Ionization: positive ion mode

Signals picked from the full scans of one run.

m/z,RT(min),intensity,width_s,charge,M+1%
469.225,7.69,8.4e3,2,-,-
121.099,7.69,7.4e3,4,-,-
406.262,7.69,7.0e3,30,-,-
802.520,7.69,5.7e3,3,1,35
747.489,7.69,5.5e3,4,-,-
181.159,7.69,5.3e3,3,-,-
379.277,7.70,1.6e4,3,1,21
578.412,7.70,5.3e3,4,-,-
247.241,7.71,2.7e4,3,1,19
441.252,7.71,7.8e3,3,1,24
578.419,7.71,5.6e3,4,-,-
429.296,7.71,3.6e4,3,1,25
425.213,7.71,6.6e3,7,-,-
407.315,7.72,3.0e4,3,1,24
408.314,7.72,7.3e3,3,-,-
363.265,7.72,9.4e3,2,-,-
649.468,7.72,6.4e3,3,1,37
359.238,7.72,5.9e3,9,-,-
537.338,7.73,3.5e4,18,-,-
353.264,7.73,2.5e4,4,-,-
415.235,7.73,1.8e4,3,1,24
350.258,7.73,8.8e3,3,2,44
350.252,7.74,8.4e3,4,2,47
205.632,7.74,5.2e3,3,-,-
185.114,7.74,9.3e3,8,-,-
217.104,7.74,6.2e3,7,-,-
354.276,7.75,7.6e3,3,-,-
583.323,7.75,6.9e3,14,-,-
623.313,7.76,1.6e4,20,-,-
485.261,7.76,9.8e3,9,-,-
261.130,7.76,6.8e3,5,-,-
656.412,7.77,5.3e3,5,1,33
407.255,7.77,5.6e3,9,-,-
492.343,7.78,7.5e3,5,-,-
554.316,7.78,5.7e3,3,1,33
210.125,7.79,9.4e3,3,-,-
538.481,7.79,5.4e3,3,1,33
512.500,7.79,2.6e4,2,1,35
574.382,7.79,1.8e4,4,1,29
553.402,7.80,9.1e3,3,-,-
447.247,7.80,8.7e3,16,-,-
331.262,7.81,2.6e4,3,1,24
375.225,7.81,2.5e4,3,-,-
484.470,7.81,7.4e3,3,1,35
387.183,7.81,6.9e3,3,1,26
227.627,7.81,8.6e3,3,-,-
441.250,7.82,2.8e4,4,1,24
385.261,7.82,1.7e4,3,2,47
368.283,7.82,1.0e4,3,2,55
386.255,7.82,8.0e3,3,2,47
395.350,7.82,7.2e3,4,1,28
135.114,7.82,6.5e3,4,-,-
765.538,7.82,6.5e3,3,-,-
339.619,7.82,6.2e3,2,-,-
549.410,7.82,6.0e3,5,1,39
554.419,7.82,1.9e4,3,2,64
538.342,7.82,1.2e4,15,-,-
582.369,7.82,1.0e4,17,-,-
104.105,7.82,8.6e3,8,-,-
626.392,7.82,7.6e3,13,-,-
766.551,7.82,7.1e3,3,-,-
425.276,7.82,6.9e3,2,1,35
379.481,7.82,5.8e3,3,-,-
822.466,7.83,1.6e4,3,1,53
518.358,7.83,9.2e3,4,1,30
580.335,7.83,9.2e3,3,-,-
713.443,7.83,7.4e3,21,1,38
362.238,7.83,6.0e3,14,-,-
511.279,7.83,5.5e3,9,-,-
626.398,7.83,7.7e3,3,-,-
743.554,7.83,5.9e3,3,-,-
494.315,7.84,1.2e4,24,1,19
578.415,7.84,2.5e4,4,1,23
351.225,7.85,2.7e4,4,1,19
289.250,7.85,1.6e4,3,1,21
600.399,7.85,1.2e4,4,1,33
419.213,7.85,5.3e3,4,-,-
457.351,7.86,5.5e3,4,-,-
345.206,7.86,5.3e3,3,-,-
371.099,7.87,1.7e4,3,-,-
355.070,7.87,1.5e4,3,-,-
483.242,7.87,1.0e4,5,-,-
356.068,7.87,5.1e3,3,-,-
559.130,7.87,2.4e4,3,1,46
752.533,7.87,9.2e3,3,1,26
372.098,7.87,5.0e3,3,-,-
196.313,7.89,7.0e3,25,-,-
100.509,7.89,6.1e3,21,-,-
425.215,7.89,6.0e3,4,1,21
115.963,7.89,5.4e3,23,-,-
488.357,7.89,3.3e4,73,-,-
98.960,7.89,2.0e4,23,-,-
199.187,7.89,9.9e3,76,-,-
100.955,7.89,8.4e3,23,-,-
91.504,7.90,1.7e4,22,-,-
165.989,7.90,1.1e4,25,-,-
140.995,7.91,1.4e4,26,-,-
217.104,7.91,8.8e3,9,-,-
142.987,7.91,6.1e3,22,-,-
184.984,7.92,1.5e4,21,-,-
166.104,7.92,6.0e3,11,-,-
824.552,7.92,5.7e3,5,-,-
826.486,7.92,5.0e3,22,-,-
234.037,7.92,1.3e4,14,-,-
565.362,7.93,2.4e4,3,1,30
428.332,7.93,8.2e3,11,1,29
653.317,7.93,2.0e4,3,1,25
143.957,7.93,9.9e3,22,-,-
328.320,7.93,9.4e3,3,-,-
472.360,7.93,7.4e3,11,-,-
141.982,7.94,3.6e4,24,-,-
103.954,7.94,1.9e4,22,-,-
99.511,7.94,1.3e4,21,-,-
186.979,7.94,6.2e3,22,-,-
796.519,7.94,5.6e3,5,-,-
149.080,7.94,5.3e3,24,-,-
824.542,7.95,6.0e3,4,-,-
229.139,7.96,8.6e3,18,-,-
667.556,7.96,8.5e3,3,1,49
473.300,7.96,2.1e4,4,-,-
825.480,7.96,8.5e3,32,-,-
494.763,7.97,2.7e4,3,1,9
516.572,7.97,2.2e4,3,-,-
322.344,7.97,1.9e4,4,1,22
494.877,7.97,1.3e4,2,-,-
280.095,7.97,5.1e3,19,-,-
473.295,7.98,2.2e4,3,1,25
340.353,7.98,7.1e3,5,-,-
626.398,7.99,5.8e3,5,-,-
836.616,7.99,5.9e3,1,-,-
125.984,8.01,3.1e4,2,-,-
332.332,8.01,1.7e4,2,-,-
256.262,8.01,1.2e4,3,-,-
366.373,8.01,1.1e4,1,-,-
393.209,8.01,1.0e4,2,-,-
310.308,8.01,9.1e3,2,-,-
445.229,8.01,6.8e3,1,-,-
382.311,8.01,5.6e3,2,-,-
205.107,8.01,5.3e3,4,-,-
518.353,8.01,3.0e4,7,1,24
377.242,8.01,3.0e4,3,1,22
564.339,8.01,2.5e4,4,-,-
520.607,8.01,2.5e4,3,-,-
499.313,8.01,7.4e3,4,-,-
387.196,8.01,7.1e3,3,-,-
562.420,8.01,7.0e3,4,1,31
558.336,8.01,6.1e3,3,-,-
348.361,8.01,5.8e3,4,1,29
111.019,8.01,5.4e3,26,-,-
389.198,8.02,3.0e4,3,1,21
540.533,8.02,2.6e4,4,1,35
355.283,8.02,2.0e4,4,1,30
760.863,8.02,9.0e3,16,-,-
422.299,8.02,5.4e3,5,-,-
734.567,8.03,3.2e4,47,1,33
489.359,8.04,8.9e3,73,-,-
539.426,8.04,5.7e3,3,-,-
261.127,8.04,6.9e3,2,-,-
744.599,8.04,5.8e3,28,-,-
234.040,8.07,1.5e4,8,-,-
104.106,8.07,7.4e3,6,-,-
641.132,8.07,5.7e3,3,1,43
395.219,8.08,3.9e4,3,1,22
560.405,8.08,2.4e4,8,1,35
586.419,8.08,2.4e4,6,1,31
867.540,8.08,1.7e4,24,1,47
538.335,8.08,1.7e4,4,-,-
564.438,8.08,1.1e4,3,1,30
354.193,8.08,8.7e3,2,-,-
893.557,8.08,7.1e3,21,1,46
865.518,8.08,5.2e3,15,-,-
381.298,8.09,2.3e4,3,-,-
876.572,8.09,1.3e4,3,-,-
393.217,8.09,7.9e3,3,-,-
382.306,8.09,5.5e3,5,-,-
471.308,8.10,1.8e4,4,1,27
422.279,8.11,1.3e4,3,-,-
735.589,8.11,5.9e3,6,-,-
546.390,8.12,3.9e4,4,1,30
697.793,8.13,6.7e3,3,-,-
587.429,8.13,5.1e3,3,1,52
568.371,8.13,3.2e4,4,1,44
339.181,8.13,1.9e4,4,-,-
854.560,8.13,1.8e4,6,-,-
848.543,8.13,1.7e4,8,1,38
772.523,8.13,1.4e4,8,-,-
900.566,8.13,9.6e3,7,1,47
341.176,8.13,7.2e3,5,-,-
283.261,8.13,7.1e3,4,-,-
507.245,8.13,6.4e3,6,1,25
166.105,8.13,5.5e3,3,-,-
584.400,8.13,5.3e3,4,-,-
362.240,8.13,5.0e3,4,-,-
742.537,8.14,3.2e4,7,1,33
625.391,8.14,2.9e4,12,1,33
681.573,8.14,2.8e4,4,1,44
808.867,8.14,2.7e4,3,-,-
816.584,8.14,2.7e4,4,1,31
413.265,8.14,2.6e4,13,-,-
726.044,8.14,2.3e4,3,1,7
793.545,8.14,2.2e4,6,-,-
422.276,8.14,2.2e4,4,-,-
783.074,8.14,2.0e4,3,-,-
740.556,8.14,1.9e4,4,-,-
876.563,8.14,1.8e4,6,1,46
234.037,8.14,1.6e4,5,-,-
858.593,8.14,1.6e4,4,-,-
792.583,8.14,1.4e4,3,-,-
780.835,8.14,1.3e4,3,-,-
496.245,8.14,1.1e4,4,-,-
773.507,8.14,1.0e4,4,1,46
630.446,8.14,1.0e4,4,1,48
817.583,8.14,9.3e3,3,-,-
327.226,8.14,9.2e3,4,-,-
638.450,8.14,8.8e3,7,-,-
721.473,8.14,8.4e3,4,-,-
799.519,8.14,6.7e3,8,-,-
469.228,8.14,6.4e3,2,-,-
483.468,8.14,4.0e4,3,-,-
798.539,8.14,2.8e4,8,-,-
499.217,8.14,2.4e4,4,1,21
380.209,8.14,2.3e4,5,-,-
818.597,8.14,2.2e4,5,1,35
824.539,8.14,1.6e4,8,-,-
751.567,8.14,1.6e4,4,-,-
856.578,8.14,1.4e4,3,1,36
729.584,8.14,1.3e4,7,-,-
301.074,8.14,1.3e4,11,1,22
730.529,8.14,1.1e4,24,-,-
656.461,8.14,1.0e4,4,1,40
382.204,8.14,9.4e3,5,-,-
497.324,8.14,9.1e3,3,1,27
747.489,8.14,8.4e3,7,1,36
802.520,8.14,8.2e3,6,1,52
542.487,8.14,8.0e3,4,1,39
619.220,8.14,7.8e3,6,-,-
713.441,8.14,7.7e3,8,-,-
739.565,8.14,7.6e3,3,-,-
98.983,8.14,7.3e3,3,-,-
337.102,8.14,7.2e3,11,-,-
567.365,8.14,6.6e3,2,-,-
732.532,8.14,6.5e3,3,-,-
305.156,8.14,6.1e3,67,-,-
362.234,8.14,6.1e3,5,-,-
764.549,8.14,5.7e3,4,-,-
837.624,8.14,5.0e3,3,-,-
741.535,8.15,3.1e4,8,-,-
461.480,8.15,2.5e4,3,-,-
651.564,8.15,2.4e4,3,1,40
790.563,8.15,2.0e4,4,1,30
753.582,8.15,1.8e4,4,-,-
437.193,8.15,1.3e4,8,1,22
247.241,8.15,1.1e4,4,1,20
652.563,8.15,9.6e3,4,1,25
855.561,8.15,7.2e3,4,-,-
477.235,8.15,6.5e3,6,-,-
822.531,8.15,5.9e3,7,-,-
639.491,8.15,5.8e3,8,1,46
183.040,8.15,1.5e4,11,-,-
762.608,8.15,1.5e4,4,-,-
261.130,8.15,1.0e4,12,-,-
378.207,8.15,9.4e3,6,1,26
677.568,8.15,6.4e3,3,-,-
509.262,8.16,2.0e4,4,1,23
433.269,8.16,1.1e4,14,1,26
670.419,8.16,6.2e3,13,-,-
719.629,8.17,1.7e4,3,1,47
359.239,8.17,7.7e3,62,-,-
512.503,8.17,1.3e4,3,-,-
349.182,8.18,5.9e3,12,-,-
612.436,8.18,5.2e3,3,-,-
166.101,8.18,5.3e3,4,-,-
407.319,8.19,2.5e4,3,-,-
447.307,8.19,2.3e4,5,-,-
365.301,8.19,9.7e3,3,1,20
220.023,8.19,5.9e3,11,-,-
98.960,8.20,6.8e3,2,-,-
310.309,8.21,3.2e4,12,1,19
494.565,8.21,1.2e4,4,1,33
351.287,8.21,1.0e4,3,-,-
762.587,8.22,1.5e4,16,-,-
199.035,8.22,1.0e4,3,-,-
136.020,8.22,6.6e3,171,-,-
285.297,8.22,6.6e3,2,-,-
496.375,8.23,7.2e3,3,1,28
448.307,8.23,6.0e3,6,-,-
339.287,8.24,2.1e4,22,-,-
194.153,8.24,1.9e4,134,-,-
357.136,8.24,8.5e3,84,-,-
261.130,8.24,8.1e3,3,-,-
217.104,8.25,8.3e3,14,-,-
383.202,8.25,1.4e4,23,-,-
341.301,8.25,6.3e3,3,-,-
234.037,8.26,1.8e4,2,1,14
834.594,8.26,9.8e3,12,-,-
197.172,8.26,2.5e4,100,-,-
610.572,8.27,5.4e3,3,1,45
735.570,8.28,7.6e3,23,-,-
494.315,8.29,8.8e3,28,-,-
336.323,8.29,7.9e3,2,1,27
472.360,8.31,6.3e3,30,-,-
354.283,8.32,8.1e3,41,-,-
428.334,8.32,6.9e3,23,1,33
406.327,8.35,8.2e3,3,-,-
341.303,8.36,2.9e4,3,1,22
425.213,8.36,1.2e4,47,-,-
312.090,8.36,6.4e3,4,1,19
534.388,8.37,5.7e3,8,1,33
685.432,8.37,2.1e4,8,1,39
686.434,8.37,8.5e3,10,1,23
633.148,8.38,7.0e3,3,1,54
523.595,8.40,5.2e3,3,1,22
663.453,8.41,3.1e4,14,-,-
708.504,8.41,2.6e4,16,-,-
522.596,8.41,1.4e4,4,1,38
665.461,8.41,7.1e3,13,-,-
299.136,8.42,1.1e4,3,1,23
584.259,8.42,5.8e3,3,-,-
585.269,8.42,5.3e3,3,-,-
419.351,8.43,5.0e3,3,1,33
709.508,8.43,1.2e4,16,-,-
229.139,8.44,1.1e4,18,-,-
776.582,8.45,6.8e3,3,1,25
733.556,8.46,6.2e3,4,-,-
567.377,8.47,1.7e4,3,-,-
732.559,8.47,1.7e4,4,1,38
737.513,8.47,6.1e3,4,1,49
415.330,8.47,5.2e3,2,-,-
688.533,8.48,2.1e4,4,1,35
693.488,8.48,1.1e4,4,1,38
148.086,8.48,6.5e3,166,-,-
644.507,8.50,2.4e4,4,1,37
649.463,8.50,1.7e4,4,1,37
149.081,8.50,5.9e3,24,-,-
284.293,8.51,2.2e4,2,-,-
209.199,8.51,2.2e4,2,-,-
312.324,8.51,1.2e4,2,-,-
280.096,8.51,1.1e4,10,-,-
167.991,8.51,7.8e3,1,-,-
605.436,8.51,3.4e4,4,1,30
600.482,8.51,2.5e4,4,1,34
236.070,8.51,6.7e3,52,-,-
248.055,8.51,5.0e3,5,-,-
556.455,8.52,2.3e4,4,1,30
229.139,8.52,1.2e4,10,-,-
217.104,8.52,1.1e4,26,-,-
512.431,8.52,8.3e3,4,1,32
584.485,8.52,7.6e3,4,1,38
247.163,8.52,5.4e3,2,-,-
517.386,8.52,2.9e4,4,1,33
473.359,8.52,1.3e4,4,1,26
540.459,8.52,7.6e3,4,1,38
125.083,8.55,2.4e4,25,-,-
383.313,8.55,1.9e4,3,-,-
384.311,8.55,6.1e3,3,-,-
220.023,8.57,7.0e3,21,-,-
409.330,8.58,2.6e4,4,1,25
410.331,8.58,6.9e3,4,-,-
413.474,8.59,3.1e4,3,1,8
121.027,8.59,5.4e3,4,-,-
149.023,8.59,2.0e4,4,-,-
261.130,8.59,1.0e4,14,-,-
429.237,8.59,9.1e3,4,1,25
167.033,8.59,5.1e3,4,-,-
236.070,8.60,6.7e3,13,-,-
220.026,8.62,7.3e3,7,1,16
247.163,8.62,5.3e3,7,-,-
550.628,8.63,1.0e4,5,1,39
383.203,8.63,5.5e3,11,-,-
248.055,8.63,5.3e3,9,-,-
234.040,8.63,2.3e4,122,-,-
401.339,8.64,7.9e3,3,1,32
780.551,8.65,8.6e3,3,1,44
509.260,8.65,1.1e4,13,1,25
220.023,8.65,7.3e3,14,1,16
447.285,8.66,1.8e4,16,1,30
261.133,8.66,9.9e3,3,-,-
459.300,8.66,1.1e4,3,1,31
504.361,8.67,5.6e3,4,-,-
229.139,8.69,1.0e4,32,-,-
734.567,8.69,7.5e3,11,-,-
149.081,8.70,6.1e3,115,-,-
125.082,8.71,2.5e4,4,-,-
165.111,8.72,5.0e3,72,-,-
125.085,8.74,2.6e4,16,-,-
321.313,8.75,6.2e3,3,1,26
312.324,8.83,1.6e4,4,1,20
441.296,8.86,7.4e3,8,1,34
520.505,8.87,8.2e3,8,1,36
732.549,8.95,5.4e3,16,-,-
220.023,8.95,7.3e3,12,-,-
209.200,9.00,2.4e4,2,-,-
284.294,9.00,2.0e4,2,-,-
332.330,9.00,1.8e4,2,-,-
312.324,9.00,1.2e4,2,-,-
310.309,9.00,7.8e3,2,-,-
316.926,9.00,7.5e3,1,-,-
167.992,9.00,6.9e3,1,-,-
217.107,9.02,1.0e4,2,-,-
149.931,9.03,2.1e4,69,-,-
